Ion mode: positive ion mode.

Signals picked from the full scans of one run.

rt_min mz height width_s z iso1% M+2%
16.74 665.628 3.1e1 4 - - -
16.74 584.554 2.9e1 4 - - -
16.74 215.115 2.6e1 6 - - -
16.74 543.413 2.0e1 5 - - -
16.74 457.265 1.3e1 5 - - -
16.74 638.603 5.9e1 7 - - -
16.74 554.518 5.0e1 8 - - -
16.74 563.485 4.2e1 12 - - -
16.74 598.571 3.7e1 7 - - -
16.74 615.509 3.2e1 9 - - -
16.75 607.539 5.5e1 11 - - -
16.75 226.945 5.2e1 8 - - -
16.75 688.597 4.2e1 7 - - -
16.75 656.552 4.1e1 8 - - -
16.75 565.499 4.1e1 4 - - -
16.75 525.471 3.8e1 8 - - -
16.75 718.641 3.7e1 7 - - -
16.75 571.458 2.0e1 4 - - -
16.76 576.500 6.5e1 8 - - -
16.76 676.599 5.8e1 6 - - -
16.76 760.664 2.2e1 7 - - -
16.76 683.553 2.2e1 5 - - -
16.76 102.092 1.8e1 5 - - -
16.77 662.604 5.9e1 9 - - -
16.77 643.534 4.2e1 8 - - -
16.77 670.560 3.8e1 8 - - -
16.77 158.963 3.8e1 3 - - -
16.77 629.506 2.8e1 3 - - -
16.77 573.464 2.1e1 3 - - -
16.78 566.525 6.6e1 4 - - -
16.78 537.120 6.2e1 4 - - -
16.78 672.574 5.1e1 5 - - -
16.78 524.477 5.0e1 12 - - -
16.78 661.582 4.7e1 10 - - -
16.78 512.483 4.3e1 7 - - -
16.78 304.288 1.2e1 5 - - -
16.79 541.081 6.0e1 3 1 47 -
16.79 510.464 4.2e1 11 - - -
16.79 538.118 4.2e1 6 - - -
16.79 523.458 2.9e1 3 - - -
16.79 498.456 2.7e1 7 - - -
16.79 557.433 2.1e1 12 - - -
16.79 821.455 1.8e1 7 - - -
16.79 539.134 1.6e1 3 - - -
16.79 664.617 7.6e1 7 - - -
16.79 144.984 5.1e1 3 - - -
16.79 684.581 3.3e1 4 - - -
16.79 546.459 3.2e1 7 - - -
16.79 544.440 2.0e1 6 - - -
16.80 592.540 7.2e1 5 - - -
16.80 637.592 4.0e1 7 - - -
16.80 628.523 3.9e1 2 - - -
16.80 537.472 3.0e1 8 - - -
16.80 149.027 2.6e1 3 - - -
16.80 740.641 2.2e1 8 - - -
16.81 624.585 6.1e1 11 - - -
16.81 591.522 4.5e1 3 - - -
16.81 575.488 2.9e1 7 - - -
16.81 861.605 1.2e1 4 - - -
16.82 578.521 7.8e1 4 - - -
16.82 536.477 5.2e1 4 - - -
16.82 673.585 3.4e1 5 - - -
16.82 721.525 2.3e1 4 - - -
16.82 507.440 1.4e1 3 - - -
16.82 250.164 1.4e1 4 - - -
16.83 646.569 6.8e1 12 - - -
16.83 701.638 1.7e1 4 - - -
16.84 590.517 7.4e1 8 - - -
16.84 623.571 4.9e1 4 - - -
16.84 605.521 4.6e1 5 - - -
16.84 659.571 4.6e1 6 - - -
16.84 704.657 3.4e1 3 - - -
16.84 716.630 3.0e1 8 - - -
16.84 640.499 2.2e1 6 - - -
16.84 511.460 1.9e1 5 - - -
16.84 592.530 7.8e1 4 - - -
16.84 649.573 5.6e1 5 - - -
16.84 635.565 5.2e1 8 - - -
16.84 700.611 3.6e1 7 - - -
16.84 600.491 3.2e1 5 - - -
16.84 561.481 2.8e1 5 - - -
16.84 627.496 2.5e1 4 - - -
16.84 699.591 2.4e1 6 - - -
16.84 518.431 2.0e1 17 - - -
16.85 621.558 5.1e1 7 - - -
16.85 579.514 5.1e1 7 - - -
16.85 555.518 3.2e1 9 - - -
16.85 770.689 1.7e1 5 - - -
16.85 147.929 1.3e1 8 - - -
16.86 582.545 7.3e1 9 - - -
16.86 265.953 5.2e1 19 - - -
16.86 619.545 4.8e1 14 - - -
16.86 642.538 4.4e1 20 - - -
16.86 512.475 3.5e1 8 - - -
16.86 182.191 2.9e1 4 - - -
16.87 646.577 7.3e1 7 - - -
16.87 596.556 7.3e1 9 - - -
16.87 648.581 7.0e1 22 - - -
16.87 610.566 7.0e1 6 - - -
16.87 609.557 5.6e1 13 - - -
16.87 427.279 3.6e1 5 - - -
16.87 712.622 3.0e1 5 - - -
16.88 618.536 6.4e1 6 - - -
16.88 568.534 6.1e1 5 - - -
16.88 588.501 5.5e1 11 - - -
16.88 595.545 5.2e1 12 - - -
16.88 158.964 3.8e1 12 - - -
16.88 653.511 3.0e1 3 - - -
16.88 533.442 2.8e1 4 - - -
16.88 523.469 2.4e1 3 - - -
16.88 484.455 2.3e1 6 - - -
16.88 149.027 1.7e1 12 - - -
16.89 638.601 6.1e1 9 - - -
16.89 630.546 5.3e1 11 - - -
16.89 686.596 5.1e1 10 - - -
16.89 603.503 4.4e1 14 - - -
16.89 553.506 3.8e1 8 - - -
16.89 549.466 3.2e1 6 - - -
16.89 671.568 3.2e1 8 - - -
16.89 186.149 1.7e1 6 - - -
16.89 401.914 1.5e1 8 - - -
16.90 632.551 6.9e1 10 - - -
16.90 563.480 4.4e1 9 - - -
16.90 577.494 4.2e1 6 - - -
16.90 572.470 3.4e1 5 - - -
16.90 102.130 2.6e1 6 - - -
16.90 443.305 2.4e1 11 - - -
16.90 477.378 1.6e1 5 - - -
16.90 763.694 1.4e1 5 - - -
16.90 144.984 5.4e1 8 - - -
16.90 672.567 4.9e1 4 - - -
16.90 658.562 4.7e1 12 - - -
16.90 526.489 3.5e1 6 - - -
16.90 469.893 3.0e1 8 - - -
16.90 507.428 2.2e1 7 - - -
16.90 517.400 1.6e1 3 - - -
16.91 590.510 6.9e1 8 - - -
16.91 576.503 5.8e1 8 - - -
16.91 674.589 5.1e1 9 - - -
16.91 546.455 4.4e1 6 - - -
16.91 229.130 3.6e1 6 - - -
16.91 182.188 3.0e1 6 - - -
16.91 520.444 2.9e1 8 - - -
16.91 506.441 2.2e1 8 - - -
16.91 504.416 2.0e1 7 - - -
16.92 604.531 7.3e1 12 - - -
16.92 624.575 7.0e1 4 - - -
16.92 616.519 6.4e1 9 - - -
16.92 688.605 5.0e1 7 - - -
16.92 540.500 4.5e1 4 1 41 -
16.92 643.534 4.0e1 6 - - -
16.92 539.494 3.3e1 4 - - -
16.92 146.982 2.4e1 3 - - -
16.93 650.595 7.2e1 13 - - -
16.93 602.517 5.4e1 9 - - -
16.93 601.492 4.4e1 12 - - -
16.93 548.469 4.2e1 8 - - -
16.93 536.476 4.2e1 4 - - -
16.93 670.569 3.4e1 5 - - -
16.93 547.452 2.6e1 4 - - -
16.93 746.677 2.3e1 4 - - -
16.93 699.577 2.1e1 3 - - -
16.93 103.963 1.4e1 7 - - -
16.93 197.975 1.2e1 5 - - -
16.94 632.559 7.6e1 11 - - -
16.94 633.552 4.9e1 8 - - -
16.94 575.476 4.4e1 10 - - -
16.94 522.467 3.5e1 4 - - -
16.94 393.279 3.3e1 6 - - -
16.94 750.658 2.0e1 2 - - -
16.95 664.613 6.4e1 7 - - -
16.95 590.519 6.4e1 4 - - -
16.95 673.573 3.6e1 4 - - -
16.95 443.297 2.8e1 4 - - -
16.95 430.890 2.6e1 5 - - -
16.95 471.303 2.0e1 6 - - -
16.95 514.492 1.7e1 3 - - -
16.95 304.963 2.0e1 3 - - -
16.95 515.316 1.4e1 3 - - -
16.97 545.416 2.2e1 4 - - -
16.97 583.435 1.7e1 4 - - -
16.98 621.389 3.9e1 4 - - -
16.98 958.471 3.0e1 5 - - -
16.99 954.519 5.8e1 5 - - -
16.99 267.166 4.1e1 5 - - -
16.99 585.465 2.7e1 14 - - -
16.99 561.473 2.2e1 4 - - -
16.99 384.334 1.9e1 3 - - -
16.99 170.152 1.5e1 4 - - -
17.00 341.880 7.4e1 4 - - -
17.00 649.598 7.1e1 4 - - -
17.00 376.300 6.9e1 5 - - -
17.00 268.253 5.1e1 4 - - -
17.00 175.146 4.5e1 4 - - -
17.00 643.521 3.2e1 4 - - -
17.00 198.183 2.2e1 5 - - -
17.00 191.144 2.1e1 4 - - -
17.01 392.291 7.3e1 3 - - -
17.01 240.224 5.9e1 3 - - -
17.01 103.964 1.4e1 5 - - -
